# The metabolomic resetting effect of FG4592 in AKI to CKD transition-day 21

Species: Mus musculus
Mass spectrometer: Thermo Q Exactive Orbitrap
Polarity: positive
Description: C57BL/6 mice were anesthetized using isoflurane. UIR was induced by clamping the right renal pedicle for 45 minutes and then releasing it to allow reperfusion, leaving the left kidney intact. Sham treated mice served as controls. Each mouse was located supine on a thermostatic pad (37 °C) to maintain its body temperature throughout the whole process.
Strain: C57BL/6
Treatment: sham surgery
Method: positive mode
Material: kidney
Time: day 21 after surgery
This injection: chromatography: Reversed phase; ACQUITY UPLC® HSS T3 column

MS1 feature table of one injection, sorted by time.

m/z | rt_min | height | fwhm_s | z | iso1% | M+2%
88.0 | 1.70 | 1.7e6 | 4 | 1 | 10 | -
189.1 | 1.70 | 1.4e6 | 8 | - | - | -
231.1 | 1.70 | 1.1e6 | 7 | - | - | -
112.1 | 1.70 | 8.2e5 | 10 | - | - | -
140.0 | 1.70 | 5.9e5 | 13 | - | - | -
245.2 | 1.70 | 5.5e5 | 8 | - | - | -
140.1 | 1.70 | 5.1e5 | 5 | - | - | -
223.1 | 1.70 | 4.7e5 | 15 | - | - | -
276.2 | 1.70 | 4.5e5 | 4 | - | - | -
185.1 | 1.70 | 4.2e5 | 4 | - | - | -
522.2 | 1.70 | 3.8e5 | 7 | - | - | -
268.1 | 1.70 | 3.7e5 | 7 | - | - | -
224.1 | 1.70 | 3.7e5 | 5 | - | - | -
247.1 | 1.70 | 3.7e5 | 7 | - | - | -
243.1 | 1.70 | 3.2e5 | 11 | - | - | -
211.1 | 1.70 | 3.0e5 | 14 | - | - | -
155.1 | 1.72 | 2.2e6 | 6 | - | - | -
126.0 | 1.72 | 1.7e6 | 24 | 1 | 10 | -
219.1 | 1.72 | 1.5e6 | 7 | - | - | -
198.1 | 1.72 | 9.8e5 | 6 | - | - | -
171.1 | 1.72 | 8.4e5 | 8 | - | - | -
288.2 | 1.72 | 8.2e5 | 5 | - | - | -
141.1 | 1.72 | 7.9e5 | 6 | - | - | -
158.1 | 1.72 | 6.0e5 | 17 | - | - | -
166.1 | 1.72 | 5.8e5 | 8 | - | - | -
216.1 | 1.72 | 5.2e5 | 6 | - | - | -
202.1 | 1.72 | 5.0e5 | 8 | - | - | -
153.1 | 1.72 | 4.2e5 | 13 | - | - | -
169.1 | 1.72 | 3.4e5 | 6 | - | - | -
211.9 | 1.72 | 3.3e5 | 28 | - | - | -
268.1 | 1.72 | 2.5e5 | 6 | - | - | -
240.0 | 1.72 | 2.2e5 | 6 | - | - | -
120.1 | 1.75 | 2.4e6 | 8 | - | - | -
116.1 | 1.75 | 1.5e6 | 11 | - | - | -
277.2 | 1.75 | 1.4e6 | 4 | - | - | -
155.1 | 1.75 | 1.1e6 | 6 | - | - | -
238.0 | 1.75 | 8.2e5 | 6 | - | - | -
359.1 | 1.75 | 8.1e5 | 7 | - | - | -
457.2 | 1.75 | 5.5e5 | 7 | - | - | -
137.1 | 1.75 | 3.5e5 | 11 | - | - | -
221.2 | 1.75 | 3.1e5 | 10 | - | - | -
208.1 | 1.75 | 2.9e5 | 8 | - | - | -
225.1 | 1.75 | 2.4e5 | 8 | - | - | -
292.1 | 1.77 | 3.8e6 | 10 | 1 | 14 | 8
119.0 | 1.77 | 3.7e6 | 6 | - | - | -
173.1 | 1.77 | 3.3e6 | 6 | - | - | -
148.1 | 1.77 | 1.9e6 | 9 | - | - | -
171.1 | 1.77 | 1.5e6 | 6 | - | - | -
130.1 | 1.77 | 1.5e6 | 8 | 1 | 11 | -
260.1 | 1.77 | 8.4e5 | 8 | - | - | -
301.1 | 1.77 | 8.2e5 | 6 | - | - | -
185.1 | 1.77 | 7.0e5 | 8 | - | - | -
149.0 | 1.77 | 5.7e5 | 23 | - | - | -
140.1 | 1.77 | 5.3e5 | 6 | - | - | -
195.1 | 1.77 | 2.5e5 | 24 | - | - | -
115.1 | 1.77 | 2.2e5 | 6 | - | - | -
194.0 | 1.80 | 3.7e6 | 4 | 1 | 5 | 13
173.1 | 1.80 | 3.2e6 | 4 | 1 | 6 | 15
137.0 | 1.80 | 2.7e6 | 17 | - | - | -
248.1 | 1.80 | 2.1e6 | 6 | - | - | -
320.1 | 1.80 | 1.5e6 | 4 | - | - | -
121.1 | 1.80 | 1.1e6 | 7 | 1 | 15 | -
292.1 | 1.80 | 1.0e6 | 7 | - | - | -
146.0 | 1.80 | 9.2e5 | 7 | - | - | -
228.1 | 1.80 | 9.2e5 | 7 | - | - | -
98.5 | 1.80 | 7.1e5 | 28 | - | - | -
203.1 | 1.80 | 6.4e5 | 11 | - | - | -
164.0 | 1.80 | 6.3e5 | 7 | 1 | 19 | -
129.1 | 1.80 | 6.3e5 | 13 | - | - | -
210.1 | 1.80 | 5.0e5 | 9 | - | - | -
289.1 | 1.80 | 4.7e5 | 9 | - | - | -
217.1 | 1.80 | 3.7e5 | 8 | - | - | -
238.9 | 1.80 | 3.0e5 | 18 | - | - | -
139.1 | 1.80 | 2.4e5 | 11 | - | - | -
216.1 | 1.80 | 2.4e5 | 10 | - | - | -
168.1 | 1.80 | 2.4e5 | 13 | - | - | -
101.1 | 1.80 | 2.2e5 | 13 | - | - | -
127.0 | 1.82 | 3.4e6 | 24 | - | - | -
249.1 | 1.82 | 3.1e6 | 6 | - | - | -
263.1 | 1.82 | 2.4e6 | 6 | - | - | -
205.1 | 1.82 | 2.4e6 | 22 | - | - | -
262.1 | 1.82 | 1.9e6 | 7 | - | - | -
252.1 | 1.82 | 1.2e6 | 9 | 1 | 9 | -
237.2 | 1.82 | 1.2e6 | 10 | - | - | -
170.1 | 1.82 | 1.2e6 | 6 | 1 | 12 | 17
324.2 | 1.82 | 1.1e6 | 7 | - | - | -
162.1 | 1.82 | 1.1e6 | 7 | - | - | -
141.1 | 1.82 | 1.1e6 | 9 | - | - | -
307.2 | 1.82 | 1.0e6 | 6 | - | - | -
187.1 | 1.82 | 1.0e6 | 6 | - | - | -
111.1 | 1.82 | 8.3e5 | 6 | - | - | -
293.1 | 1.82 | 8.0e5 | 9 | - | - | -
224.1 | 1.82 | 7.5e5 | 7 | - | - | -
166.1 | 1.82 | 7.2e5 | 15 | - | - | -
114.1 | 1.82 | 6.8e5 | 10 | - | - | -
234.0 | 1.82 | 5.9e5 | 9 | - | - | -
194.1 | 1.82 | 5.4e5 | 17 | - | - | -
318.1 | 1.82 | 5.2e5 | 4 | - | - | -
153.0 | 1.82 | 4.7e5 | 28 | - | - | -
99.0 | 1.82 | 3.8e5 | 14 | - | - | -
156.1 | 1.82 | 3.8e5 | 7 | - | - | -
148.1 | 1.82 | 3.7e5 | 9 | - | - | -
212.1 | 1.82 | 3.0e5 | 7 | - | - | -
366.1 | 1.82 | 2.5e5 | 11 | - | - | -
246.1 | 1.82 | 2.1e5 | 19 | - | - | -
120.1 | 1.84 | 2.0e6 | 12 | - | - | -
144.1 | 1.84 | 1.4e6 | 10 | - | - | -
130.1 | 1.84 | 1.4e6 | 6 | - | - | -
183.0 | 1.84 | 1.3e6 | 23 | - | - | -
147.1 | 1.84 | 7.8e5 | 20 | - | - | -
86.1 | 1.84 | 4.9e5 | 24 | - | - | -
137.0 | 1.87 | 2.4e6 | 14 | - | - | -
205.1 | 1.87 | 2.1e6 | 6 | - | - | -
144.1 | 1.87 | 1.1e6 | 6 | - | - | -
223.1 | 1.87 | 5.2e5 | 24 | - | - | -
140.0 | 1.87 | 2.7e5 | 21 | - | - | -
179.1 | 1.87 | 2.3e5 | 27 | - | - | -
132.1 | 1.89 | 2.6e6 | 6 | - | - | -
203.1 | 1.89 | 9.3e5 | 4 | - | - | -
140.1 | 1.89 | 7.3e5 | 7 | - | - | -
234.0 | 1.89 | 5.3e5 | 6 | - | - | -
143.1 | 1.89 | 3.8e5 | 9 | - | - | -
301.1 | 1.89 | 3.6e5 | 24 | - | - | -
167.1 | 1.89 | 2.4e5 | 19 | - | - | -
204.1 | 1.91 | 3.4e6 | 11 | - | - | -
101.1 | 1.91 | 1.7e6 | 17 | - | - | -
216.1 | 1.91 | 5.7e5 | 10 | - | - | -
111.1 | 1.91 | 4.7e5 | 6 | - | - | -
99.5 | 1.91 | 2.1e5 | 13 | - | - | -
254.1 | 1.94 | 3.7e6 | 7 | - | - | -
277.1 | 1.94 | 2.9e6 | 6 | - | - | -
145.0 | 1.94 | 2.8e6 | 9 | - | - | -
137.0 | 1.94 | 2.6e6 | 6 | - | - | -
102.1 | 1.94 | 2.2e6 | 10 | - | - | -
128.1 | 1.94 | 2.0e6 | 18 | - | - | -
172.1 | 1.94 | 1.5e6 | 6 | 1 | 7 | -
101.1 | 1.94 | 1.5e6 | 6 | - | - | -
313.0 | 1.94 | 1.4e6 | 14 | - | - | -
230.0 | 1.94 | 1.2e6 | 9 | - | - | -
204.1 | 1.94 | 7.3e5 | 7 | - | - | -
322.0 | 1.94 | 6.7e5 | 7 | - | - | -
170.1 | 1.94 | 5.0e5 | 7 | - | - | -
242.0 | 1.94 | 4.7e5 | 4 | - | - | -
341.1 | 1.94 | 4.5e5 | 6 | - | - | -
88.1 | 1.94 | 3.4e5 | 14 | - | - | -
372.5 | 1.94 | 3.0e5 | 15 | - | - | -
201.0 | 1.94 | 2.7e5 | 6 | - | - | -
242.6 | 1.94 | 2.7e5 | 6 | - | - | -
308.2 | 1.94 | 2.2e5 | 13 | - | - | -
172.1 | 1.96 | 2.7e6 | 6 | 1 | 4 | 23
194.0 | 1.96 | 2.5e6 | 4 | - | - | -
102.1 | 1.96 | 2.2e6 | 10 | - | - | -
190.1 | 1.96 | 2.1e6 | 6 | - | - | -
114.0 | 1.96 | 1.4e6 | 24 | - | - | -
176.0 | 1.96 | 1.4e6 | 4 | - | - | -
324.2 | 1.96 | 1.3e6 | 9 | - | - | -
111.1 | 1.96 | 1.0e6 | 13 | - | - | -
167.1 | 1.96 | 7.9e5 | 11 | - | - | -
129.1 | 1.96 | 7.7e5 | 8 | - | - | -
224.1 | 1.96 | 7.3e5 | 7 | - | - | -
160.1 | 1.96 | 6.0e5 | 32 | - | - | -
158.1 | 1.96 | 5.7e5 | 17 | - | - | -
162.1 | 1.96 | 5.6e5 | 9 | - | - | -
201.1 | 1.96 | 5.1e5 | 7 | - | - | -
428.1 | 1.96 | 4.9e5 | 23 | - | - | -
260.1 | 1.96 | 3.9e5 | 10 | - | - | -
153.1 | 1.96 | 3.9e5 | 10 | - | - | -
357.2 | 1.96 | 3.9e5 | 7 | - | - | -
112.1 | 1.96 | 3.3e5 | 29 | - | - | -
334.1 | 1.96 | 2.7e5 | 10 | - | - | -
331.3 | 1.96 | 2.3e5 | 13 | - | - | -
221.2 | 1.96 | 2.2e5 | 7 | - | - | -
192.0 | 1.99 | 2.9e6 | 6 | - | - | -
132.1 | 1.99 | 2.5e6 | 12 | - | - | -
148.1 | 1.99 | 2.2e6 | 11 | 1 | 6 | -
234.0 | 1.99 | 2.1e6 | 7 | 1 | 9 | -
112.1 | 1.99 | 1.7e6 | 6 | - | - | -
248.1 | 1.99 | 1.3e6 | 6 | - | - | -
126.1 | 1.99 | 1.1e6 | 19 | - | - | -
199.2 | 1.99 | 1.1e6 | 10 | - | - | -
180.0 | 1.99 | 7.8e5 | 6 | 1 | 15 | -
114.1 | 1.99 | 7.0e5 | 9 | - | - | -
147.1 | 1.99 | 5.8e5 | 6 | - | - | -
129.1 | 1.99 | 5.2e5 | 21 | - | - | -
237.1 | 1.99 | 4.9e5 | 11 | - | - | -
167.1 | 1.99 | 4.4e5 | 9 | - | - | -
252.6 | 1.99 | 4.3e5 | 7 | - | - | -
180.1 | 1.99 | 4.2e5 | 30 | - | - | -
99.1 | 1.99 | 3.8e5 | 35 | - | - | -
361.2 | 1.99 | 3.6e5 | 6 | - | - | -
378.1 | 1.99 | 2.1e5 | 4 | - | - | -
431.0 | 2.01 | 1.7e6 | 6 | 1 | 19 | -
265.1 | 2.01 | 7.8e5 | 8 | - | - | -
141.1 | 2.01 | 4.7e5 | 8 | - | - | -
99.0 | 2.01 | 3.6e5 | 12 | - | - | -
744.1 | 2.01 | 2.4e5 | 7 | - | - | -
392.3 | 2.01 | 2.1e5 | 6 | - | - | -
224.1 | 2.04 | 2.9e6 | 5 | - | - | -
120.1 | 2.04 | 2.8e6 | 6 | - | - | -
219.1 | 2.04 | 2.6e6 | 10 | 1 | 10 | -
182.1 | 2.04 | 2.3e6 | 8 | - | - | -
349.1 | 2.04 | 1.2e6 | 4 | - | - | -
212.1 | 2.04 | 8.0e5 | 9 | - | - | -
321.1 | 2.04 | 5.9e5 | 8 | - | - | -
307.1 | 2.04 | 4.7e5 | 8 | - | - | -
415.1 | 2.04 | 3.4e5 | 9 | - | - | -
186.1 | 2.06 | 3.9e6 | 5 | 1 | 11 | 9
176.1 | 2.06 | 3.0e6 | 5 | - | - | -
216.1 | 2.06 | 2.9e6 | 5 | 1 | 13 | -
277.2 | 2.06 | 2.3e6 | 5 | - | - | -
137.1 | 2.06 | 2.3e6 | 6 | - | - | -
159.1 | 2.06 | 2.3e6 | 5 | - | - | -
173.1 | 2.06 | 2.0e6 | 5 | - | - | -
186.1 | 2.06 | 1.9e6 | 4 | 1 | 23 | 19
283.1 | 2.06 | 1.9e6 | 12 | 1 | 10 | -
231.1 | 2.06 | 1.8e6 | 5 | - | - | -
163.1 | 2.06 | 1.6e6 | 5 | - | - | -
276.1 | 2.06 | 1.3e6 | 7 | - | - | -
158.1 | 2.06 | 1.3e6 | 6 | - | - | -
287.1 | 2.06 | 1.3e6 | 6 | - | - | -
161.1 | 2.06 | 1.3e6 | 5 | - | - | -
219.1 | 2.06 | 1.3e6 | 4 | 1 | 21 | -
231.1 | 2.06 | 1.2e6 | 11 | - | - | -
301.1 | 2.06 | 1.2e6 | 4 | - | - | -
170.1 | 2.06 | 1.1e6 | 6 | - | - | -
217.2 | 2.06 | 1.1e6 | 6 | - | - | -
277.2 | 2.06 | 1.0e6 | 6 | - | - | -
431.2 | 2.06 | 9.7e5 | 5 | 1 | 35 | -
200.1 | 2.06 | 9.4e5 | 6 | - | - | -
178.0 | 2.06 | 9.2e5 | 9 | - | - | -
406.2 | 2.06 | 9.0e5 | 5 | - | - | -
178.1 | 2.06 | 8.2e5 | 7 | - | - | -
137.1 | 2.06 | 8.2e5 | 7 | - | - | -
229.1 | 2.06 | 7.8e5 | 11 | - | - | -
333.2 | 2.06 | 7.4e5 | 8 | - | - | -
163.1 | 2.06 | 7.4e5 | 10 | - | - | -
175.1 | 2.06 | 6.3e5 | 17 | - | - | -
779.4 | 2.06 | 3.9e5 | 6 | - | - | -
270.2 | 2.06 | 3.2e5 | 9 | - | - | -
248.1 | 2.06 | 3.1e5 | 6 | - | - | -
141.1 | 2.06 | 2.6e5 | 20 | - | - | -
294.1 | 2.08 | 4.0e6 | 8 | - | - | -
344.1 | 2.08 | 3.9e6 | 6 | 1 | 18 | -
157.1 | 2.08 | 3.9e6 | 8 | - | - | -
102.1 | 2.08 | 3.4e6 | 6 | - | - | -
239.1 | 2.08 | 2.8e6 | 4 | - | - | -
119.1 | 2.08 | 2.8e6 | 8 | - | - | -
213.1 | 2.08 | 2.7e6 | 6 | - | - | -
154.0 | 2.08 | 2.6e6 | 5 | 1 | 15 | 27
124.0 | 2.08 | 2.5e6 | 31 | - | - | -
304.2 | 2.08 | 2.3e6 | 6 | - | - | -
168.1 | 2.08 | 2.2e6 | 5 | 1 | 20 | -
271.1 | 2.08 | 2.2e6 | 4 | - | - | -
193.1 | 2.08 | 2.0e6 | 5 | - | - | -
245.1 | 2.08 | 1.8e6 | 8 | - | - | -
291.2 | 2.08 | 1.7e6 | 5 | - | - | -
156.1 | 2.08 | 1.7e6 | 5 | - | - | -
114.1 | 2.08 | 1.6e6 | 6 | - | - | -
261.1 | 2.08 | 1.6e6 | 5 | 1 | 30 | -
159.1 | 2.08 | 1.6e6 | 6 | - | - | -
196.1 | 2.08 | 1.5e6 | 11 | - | - | -
327.0 | 2.08 | 1.4e6 | 5 | - | - | -
198.1 | 2.08 | 1.2e6 | 4 | - | - | -
214.1 | 2.08 | 1.2e6 | 8 | - | - | -
169.0 | 2.08 | 1.2e6 | 5 | - | - | -
264.1 | 2.08 | 1.1e6 | 8 | - | - | -
229.2 | 2.08 | 1.1e6 | 8 | - | - | -
215.1 | 2.08 | 7.9e5 | 5 | - | - | -
255.1 | 2.08 | 7.4e5 | 5 | - | - | -
275.2 | 2.08 | 6.5e5 | 5 | - | - | -
154.0 | 2.08 | 5.1e5 | 5 | - | - | -
228.2 | 2.08 | 4.5e5 | 6 | - | - | -
227.1 | 2.08 | 4.1e5 | 5 | - | - | -
92.7 | 2.08 | 3.7e5 | 9 | - | - | -
298.2 | 2.08 | 3.5e5 | 8 | - | - | -
211.1 | 2.08 | 3.2e5 | 8 | - | - | -
127.0 | 2.10 | 3.1e6 | 6 | - | - | -
121.1 | 2.10 | 2.3e6 | 8 | - | - | -
196.1 | 2.10 | 1.5e6 | 5 | - | - | -
162.1 | 2.10 | 1.1e6 | 12 | - | - | -
118.1 | 2.10 | 1.0e6 | 4 | - | - | -
211.1 | 2.10 | 6.4e5 | 8 | - | - | -
241.1 | 2.10 | 6.0e5 | 8 | - | - | -
335.2 | 2.10 | 5.2e5 | 8 | - | - | -
364.1 | 2.10 | 5.1e5 | 11 | - | - | -
95.0 | 2.10 | 5.1e5 | 12 | - | - | -
96.0 | 2.10 | 4.3e5 | 6 | - | - | -
181.1 | 2.10 | 4.2e5 | 9 | - | - | -
194.1 | 2.12 | 2.5e6 | 5 | - | - | -
128.1 | 2.12 | 2.1e6 | 9 | - | - | -
164.1 | 2.12 | 1.9e6 | 9 | - | - | -
104.1 | 2.12 | 1.8e6 | 7 | - | - | -
460.2 | 2.12 | 1.4e6 | 4 | - | - | -
288.1 | 2.12 | 8.5e5 | 8 | - | - | -
83.1 | 2.12 | 7.8e5 | 15 | - | - | -
107.1 | 2.12 | 6.5e5 | 11 | - | - | -
91.1 | 2.12 | 6.2e5 | 4 | - | - | -
282.1 | 2.12 | 4.3e5 | 5 | - | - | -
199.1 | 2.12 | 4.1e5 | 15 | - | - | -
175.1 | 2.12 | 3.7e5 | 6 | - | - | -
87.1 | 2.12 | 3.3e5 | 9 | - | - | -
111.0 | 2.14 | 4.0e5 | 40 | - | - | -
404.1 | 2.14 | 2.5e5 | 5 | - | - | -
132.1 | 2.16 | 2.8e6 | 8 | - | - | -
128.1 | 2.16 | 1.6e6 | 4 | 1 | 10 | -
126.0 | 2.16 | 1.0e6 | 4 | - | - | -
89.1 | 2.16 | 4.8e5 | 5 | - | - | -
221.1 | 2.16 | 4.2e5 | 17 | - | - | -
152.1 | 2.16 | 4.1e5 | 27 | - | - | -
174.1 | 2.16 | 3.3e5 | 7 | - | - | -
168.1 | 2.16 | 3.2e5 | 9 | - | - | -
170.1 | 2.16 | 2.9e5 | 34 | - | - | -
135.1 | 2.16 | 2.7e5 | 4 | - | - | -
153.0 | 2.19 | 3.6e6 | 10 | 1 | 8 | -
171.1 | 2.19 | 2.0e6 | 7 | 1 | 12 | 7
114.0 | 2.19 | 1.9e6 | 26 | - | - | -
155.0 | 2.19 | 1.6e6 | 15 | - | - | -
144.1 | 2.19 | 1.2e6 | 6 | 1 | 13 | -
261.1 | 2.19 | 9.1e5 | 10 | - | - | -
110.0 | 2.19 | 8.6e5 | 13 | - | - | -
107.1 | 2.19 | 5.4e5 | 10 | - | - | -
230.1 | 2.19 | 3.4e5 | 18 | - | - | -
235.0 | 2.19 | 3.0e5 | 17 | - | - | -
98.1 | 2.19 | 3.0e5 | 10 | - | - | -
99.5 | 2.19 | 2.5e5 | 36 | - | - | -
211.1 | 2.19 | 2.3e5 | 6 | - | - | -
192.0 | 2.19 | 2.2e5 | 35 | - | - | -
116.1 | 2.21 | 2.9e6 | 33 | 1 | 7 | -
128.1 | 2.21 | 2.0e6 | 23 | 1 | 8 | -
127.1 | 2.21 | 1.1e6 | 16 | - | - | -
115.0 | 2.21 | 6.9e5 | 6 | - | - | -
132.0 | 2.21 | 6.6e5 | 10 | - | - | -
100.0 | 2.21 | 5.7e5 | 586 | - | - | -
237.2 | 2.21 | 4.8e5 | 16 | - | - | -
90.5 | 2.21 | 3.6e5 | 115 | - | - | -
187.1 | 2.21 | 3.3e5 | 9 | - | - | -
142.1 | 2.21 | 3.2e5 | 19 | - | - | -
122.1 | 2.21 | 2.1e5 | 19 | - | - | -
99.0 | 2.23 | 1.8e6 | 7 | 1 | 10 | -
183.0 | 2.23 | 1.4e6 | 6 | - | - | -
87.0 | 2.23 | 1.3e6 | 10 | - | - | -
144.1 | 2.23 | 1.1e6 | 6 | 1 | 13 | -
151.1 | 2.23 | 6.9e5 | 6 | - | - | -
129.1 | 2.23 | 6.7e5 | 16 | - | - | -
190.0 | 2.23 | 6.0e5 | 18 | - | - | -
147.1 | 2.23 | 3.8e5 | 16 | - | - | -
185.1 | 2.23 | 3.0e5 | 83 | - | - | -
188.1 | 2.23 | 2.3e5 | 9 | - | - | -
224.1 | 2.26 | 7.2e5 | 10 | - | - | -
153.1 | 2.26 | 3.7e5 | 23 | - | - | -
132.1 | 2.28 | 3.8e6 | 10 | - | - | -
116.1 | 2.28 | 2.5e6 | 13 | 1 | 8 | -
150.0 | 2.28 | 2.1e6 | 38 | - | - | -
102.1 | 2.28 | 1.9e6 | 16 | - | - | -
99.0 | 2.28 | 1.8e6 | 30 | 1 | 9 | -
159.0 | 2.28 | 1.8e6 | 27 | - | - | -
183.0 | 2.28 | 1.6e6 | 53 | - | - | -
144.1 | 2.28 | 1.3e6 | 28 | 1 | 11 | -
132.0 | 2.28 | 7.2e5 | 13 | - | - | -
99.5 | 2.28 | 2.2e5 | 42 | - | - | -
171.1 | 2.31 | 2.1e6 | 12 | - | - | -
136.1 | 2.31 | 1.7e6 | 16 | - | - | -
199.2 | 2.31 | 1.1e6 | 22 | 1 | 15 | -
156.0 | 2.31 | 8.5e5 | 22 | - | - | -
144.1 | 2.31 | 7.7e5 | 9 | - | - | -
115.0 | 2.31 | 7.4e5 | 10 | - | - | -
140.1 | 2.31 | 5.2e5 | 16 | - | - | -
88.1 | 2.31 | 4.0e5 | 6 | - | - | -
162.1 | 2.31 | 2.5e5 | 13 | - | - | -
205.1 | 2.33 | 3.6e6 | 15 | - | - | -
144.1 | 2.33 | 1.1e6 | 6 | - | - | -
187.1 | 2.33 | 2.9e5 | 9 | - | - | -
120.1 | 2.36 | 1.2e6 | 12 | - | - | -
155.0 | 2.36 | 8.6e5 | 9 | - | - | -
364.1 | 2.36 | 4.2e5 | 10 | - | - | -
169.1 | 2.36 | 3.0e5 | 10 | - | - | -
211.1 | 2.36 | 2.6e5 | 23 | - | - | -
263.1 | 2.36 | 2.1e5 | 7 | - | - | -
194.1 | 2.38 | 3.0e6 | 12 | 1 | 10 | 4
205.1 | 2.38 | 3.0e6 | 6 | - | - | -
132.1 | 2.38 | 2.6e6 | 8 | - | - | -
314.1 | 2.38 | 1.9e6 | 19 | 1 | 16 | -
224.1 | 2.38 | 9.0e5 | 13 | 1 | 8 | -
126.1 | 2.38 | 9.0e5 | 4 | - | - | -
237.2 | 2.38 | 4.4e5 | 19 | - | - | -
276.1 | 2.38 | 4.0e5 | 7 | - | - | -
332.6 | 2.38 | 3.8e5 | 7 | - | - | -
129.0 | 2.41 | 1.1e6 | 176 | - | - | -
151.1 | 2.41 | 7.3e5 | 13 | - | - | -
250.1 | 2.41 | 6.8e5 | 10 | - | - | -
160.1 | 2.41 | 5.9e5 | 23 | - | - | -
202.2 | 2.41 | 5.4e5 | 13 | - | - | -
131.0 | 2.41 | 5.1e5 | 59 | - | - | -
296.1 | 2.41 | 3.4e5 | 19 | - | - | -
168.1 | 2.41 | 3.0e5 | 13 | - | - | -
232.1 | 2.41 | 2.7e5 | 9 | - | - | -
204.1 | 2.43 | 8.9e5 | 9 | - | - | -
130.1 | 2.43 | 8.4e5 | 16 | - | - | -
147.0 | 2.43 | 5.7e5 | 57 | - | - | -
234.0 | 2.43 | 4.0e5 | 7 | - | - | -
